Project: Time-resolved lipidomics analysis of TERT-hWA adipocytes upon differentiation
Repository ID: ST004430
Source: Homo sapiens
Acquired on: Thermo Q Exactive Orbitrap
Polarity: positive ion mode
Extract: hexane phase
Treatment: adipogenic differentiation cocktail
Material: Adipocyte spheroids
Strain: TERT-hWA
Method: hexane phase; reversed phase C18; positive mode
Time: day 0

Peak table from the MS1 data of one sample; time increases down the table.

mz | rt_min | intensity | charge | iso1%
295.1157 | 10.44 | 4.4e4 | - | -
323.1470 | 10.44 | 4.3e4 | - | -
336.2385 | 10.44 | 4.1e4 | - | -
327.1785 | 10.44 | 4.0e4 | - | -
343.1733 | 10.44 | 3.8e4 | - | -
381.1891 | 10.44 | 3.6e4 | - | -
309.1677 | 10.44 | 3.2e4 | - | -
337.2529 | 10.49 | 2.0e5 | - | -
714.5834 | 10.49 | 1.7e5 | - | -
736.6096 | 10.49 | 1.6e5 | 1 | 59
635.4449 | 10.49 | 1.4e5 | - | -
392.3068 | 10.49 | 1.4e5 | - | -
700.5675 | 10.49 | 1.4e5 | - | -
686.5523 | 10.49 | 1.3e5 | - | -
589.3892 | 10.49 | 1.2e5 | - | -
271.1156 | 10.49 | 7.0e4 | - | -
267.1208 | 10.49 | 6.8e4 | - | -
329.1577 | 10.49 | 6.7e4 | - | -
313.1623 | 10.49 | 6.0e4 | - | -
562.5415 | 10.49 | 4.8e4 | - | -
352.2336 | 10.49 | 4.3e4 | - | -
283.1157 | 10.49 | 4.1e4 | - | -
319.2245 | 10.49 | 3.9e4 | - | -
302.2330 | 10.49 | 3.9e4 | - | -
516.4269 | 10.49 | 3.6e4 | - | -
552.7889 | 10.49 | 3.4e4 | - | -
576.4996 | 10.53 | 2.2e5 | 1 | 43
428.1996 | 10.53 | 5.6e4 | - | -
304.1758 | 10.53 | 4.8e4 | - | -
830.8084 | 10.53 | 4.7e4 | - | -
339.1419 | 10.53 | 4.6e4 | - | -
390.2493 | 10.53 | 4.0e4 | - | -
352.2483 | 10.53 | 3.8e4 | - | -
306.1916 | 10.53 | 3.8e4 | - | -
325.1999 | 10.53 | 3.7e4 | - | -
460.3063 | 10.53 | 3.2e4 | - | -
834.2209 | 10.57 | 1.6e5 | - | -
518.4579 | 10.57 | 1.5e5 | - | -
835.2217 | 10.57 | 1.4e5 | 1 | 71
520.4740 | 10.57 | 1.3e5 | - | -
425.2155 | 10.57 | 9.2e4 | - | -
813.5076 | 10.57 | 9.0e4 | - | -
257.1903 | 10.57 | 7.3e4 | - | -
719.8552 | 10.57 | 4.6e4 | - | -
567.8926 | 10.57 | 4.4e4 | - | -
561.4514 | 10.57 | 4.0e4 | - | -
546.3440 | 10.57 | 3.9e4 | - | -
366.2643 | 10.57 | 3.5e4 | - | -
562.4841 | 10.62 | 1.8e5 | 1 | 32
590.5156 | 10.62 | 1.2e5 | - | -
582.4740 | 10.62 | 1.1e5 | - | -
269.1364 | 10.62 | 7.5e4 | - | -
545.4583 | 10.62 | 6.0e4 | - | -
777.8134 | 10.62 | 4.9e4 | - | -
380.2801 | 10.62 | 4.9e4 | - | -
391.1079 | 10.62 | 4.9e4 | - | -
514.8764 | 10.62 | 4.8e4 | - | -
560.4235 | 10.62 | 3.9e4 | - | -
468.8910 | 10.62 | 3.8e4 | - | -
567.4395 | 10.66 | 1.1e5 | - | -
293.1732 | 10.66 | 5.6e4 | - | -
331.2026 | 10.66 | 5.3e4 | - | -
332.8402 | 10.66 | 3.1e4 | - | -
774.2528 | 10.71 | 2.1e5 | - | -
586.4537 | 10.71 | 1.2e5 | - | -
748.4566 | 10.71 | 1.1e5 | - | -
400.9036 | 10.71 | 4.7e4 | - | -
300.1810 | 10.71 | 4.6e4 | - | -
271.1534 | 10.71 | 3.7e4 | - | -
604.3819 | 10.75 | 1.8e5 | - | -
777.5690 | 10.80 | 2.2e5 | - | -
824.5230 | 10.80 | 2.1e5 | 1 | 58
393.2893 | 10.80 | 1.6e5 | - | -
706.4945 | 10.80 | 1.3e5 | - | -
1070.7551 | 10.80 | 1.1e5 | - | -
835.5232 | 10.80 | 8.6e4 | - | -
889.3958 | 10.84 | 2.2e5 | - | -
743.3923 | 10.84 | 2.1e5 | - | -
957.3846 | 10.84 | 1.7e5 | - | -
707.4924 | 10.84 | 9.8e4 | - | -
963.5890 | 10.84 | 8.7e4 | - | -
541.4508 | 10.84 | 5.4e4 | - | -
749.5395 | 10.88 | 9.8e4 | - | -
579.3807 | 10.88 | 6.2e4 | - | -
538.1446 | 10.88 | 4.8e4 | - | -
489.3947 | 10.93 | 6.7e4 | - | -
670.1508 | 10.97 | 9.5e4 | - | -
668.6200 | 10.97 | 6.9e4 | - | -
388.2547 | 10.97 | 6.1e4 | - | -
578.3746 | 10.97 | 6.0e4 | - | -
427.8471 | 10.97 | 5.1e4 | - | -
849.6027 | 11.02 | 1.4e5 | - | -
954.7554 | 11.02 | 4.0e4 | - | -
348.8255 | 11.02 | 3.9e4 | - | -
566.4789 | 11.06 | 2.0e5 | 1 | 30
808.5508 | 11.06 | 1.3e5 | - | -
571.4350 | 11.06 | 1.1e5 | 1 | 43
545.4568 | 11.06 | 5.8e4 | - | -
495.8344 | 11.06 | 5.3e4 | - | -
740.7653 | 11.06 | 4.8e4 | - | -
777.8133 | 11.06 | 4.6e4 | - | -
448.3508 | 11.06 | 4.5e4 | - | -
288.9223 | 11.06 | 4.3e4 | - | -
601.4723 | 11.06 | 3.1e4 | - | -
594.5106 | 11.11 | 7.0e4 | - | -
627.2165 | 11.11 | 4.3e4 | - | -
742.7622 | 11.11 | 4.0e4 | - | -
360.3112 | 11.11 | 3.8e4 | - | -
342.3007 | 11.11 | 3.5e4 | - | -
1073.3100 | 11.16 | 1.4e5 | 1 | 90
1072.3093 | 11.16 | 1.3e5 | - | -
640.8347 | 11.16 | 6.5e4 | - | -
576.5571 | 11.16 | 4.7e4 | - | -
304.2123 | 11.16 | 4.2e4 | - | -
550.2184 | 11.20 | 2.3e5 | 1 | 47
513.3717 | 11.20 | 5.4e4 | - | -
462.1473 | 11.20 | 5.0e4 | - | -
317.1362 | 11.20 | 3.9e4 | - | -
286.2015 | 11.20 | 3.9e4 | - | -
294.2643 | 11.20 | 3.6e4 | - | -
297.1686 | 11.20 | 3.3e4 | - | -
518.5154 | 11.25 | 8.2e4 | - | -
776.8070 | 11.25 | 4.5e4 | - | -
320.2436 | 11.25 | 4.4e4 | - | -
381.3414 | 11.25 | 3.6e4 | - | -
336.2382 | 11.25 | 3.4e4 | - | -
576.4765 | 11.29 | 1.9e5 | 1 | 37
553.3701 | 11.29 | 1.4e5 | - | -
583.5784 | 11.29 | 1.0e5 | - | -
515.4132 | 11.29 | 9.6e4 | - | -
334.3318 | 11.29 | 8.5e4 | - | -
268.1547 | 11.29 | 5.4e4 | - | -
299.2584 | 11.29 | 3.6e4 | - | -
332.0059 | 11.29 | 3.2e4 | - | -
416.3741 | 11.34 | 2.1e5 | - | -
567.4396 | 11.34 | 9.8e4 | - | -
562.4838 | 11.34 | 9.7e4 | - | -
585.4496 | 11.34 | 9.1e4 | - | -
590.5158 | 11.34 | 7.3e4 | - | -
358.2509 | 11.38 | 2.0e5 | - | -
504.3610 | 11.38 | 1.7e5 | - | -
438.3493 | 11.38 | 8.1e4 | - | -
360.8509 | 11.38 | 3.6e4 | - | -
360.2380 | 11.38 | 3.5e4 | - | -
311.1844 | 11.38 | 3.4e4 | - | -
328.3213 | 11.43 | 5.1e4 | - | -
381.1890 | 11.43 | 4.2e4 | - | -
546.3444 | 11.43 | 3.9e4 | - | -
286.2745 | 11.43 | 3.7e4 | - | -
366.2644 | 11.43 | 3.3e4 | - | -
390.2493 | 11.43 | 3.1e4 | - | -
787.8423 | 11.47 | 3.7e4 | - | -
367.1734 | 11.47 | 3.7e4 | - | -
322.2955 | 11.47 | 3.6e4 | - | -
326.2689 | 11.47 | 3.3e4 | - | -
283.1157 | 11.47 | 3.1e4 | - | -
414.1836 | 11.51 | 1.6e5 | - | -
722.5142 | 11.51 | 1.5e5 | - | -
615.4885 | 11.51 | 4.6e4 | - | -
276.1809 | 11.51 | 4.0e4 | - | -
414.3131 | 11.51 | 3.9e4 | - | -
450.3221 | 11.51 | 3.8e4 | - | -
346.0321 | 11.51 | 3.4e4 | - | -
296.2436 | 11.51 | 3.3e4 | - | -
541.4029 | 11.56 | 1.7e5 | 1 | 41
548.5053 | 11.56 | 1.6e5 | 1 | 48
359.2051 | 11.56 | 1.6e5 | - | -
431.2384 | 11.56 | 3.5e4 | - | -
284.9937 | 11.56 | 3.3e4 | - | -
738.6251 | 11.60 | 8.0e4 | 1 | 49
643.4925 | 11.60 | 6.0e4 | - | -
399.1786 | 11.60 | 5.7e4 | - | -
406.3297 | 11.60 | 3.4e4 | - | -
427.2460 | 11.60 | 3.1e4 | - | -
529.4624 | 11.65 | 5.1e4 | - | -
567.4188 | 11.65 | 3.7e4 | - | -
908.2398 | 11.69 | 1.4e5 | 1 | 81
569.4555 | 11.69 | 8.4e4 | - | -
505.3644 | 11.69 | 6.1e4 | - | -
766.7793 | 11.69 | 4.1e4 | - | -
309.1677 | 11.69 | 3.6e4 | - | -
258.2068 | 11.69 | 3.6e4 | - | -
639.4968 | 11.74 | 1.8e5 | 1 | 40
662.5725 | 11.74 | 1.3e5 | - | -
737.4550 | 11.74 | 1.2e5 | - | -
517.4620 | 11.74 | 6.2e4 | - | -
760.5313 | 11.78 | 1.8e5 | 1 | 61
753.4279 | 11.78 | 6.8e4 | - | -
272.2224 | 11.78 | 4.7e4 | - | -
444.2871 | 11.78 | 3.3e4 | - | -
799.5283 | 11.83 | 2.0e5 | 1 | 55
794.5727 | 11.83 | 1.5e5 | 1 | 59
822.6042 | 11.83 | 8.3e4 | - | -
546.4893 | 11.83 | 8.2e4 | - | -
309.1313 | 11.83 | 4.0e4 | - | -
312.2306 | 11.83 | 3.5e4 | - | -
568.5787 | 11.87 | 1.4e5 | 1 | 36
537.5790 | 11.87 | 8.6e4 | - | -
525.3012 | 11.87 | 6.8e4 | - | -
671.4866 | 11.87 | 6.3e4 | - | -
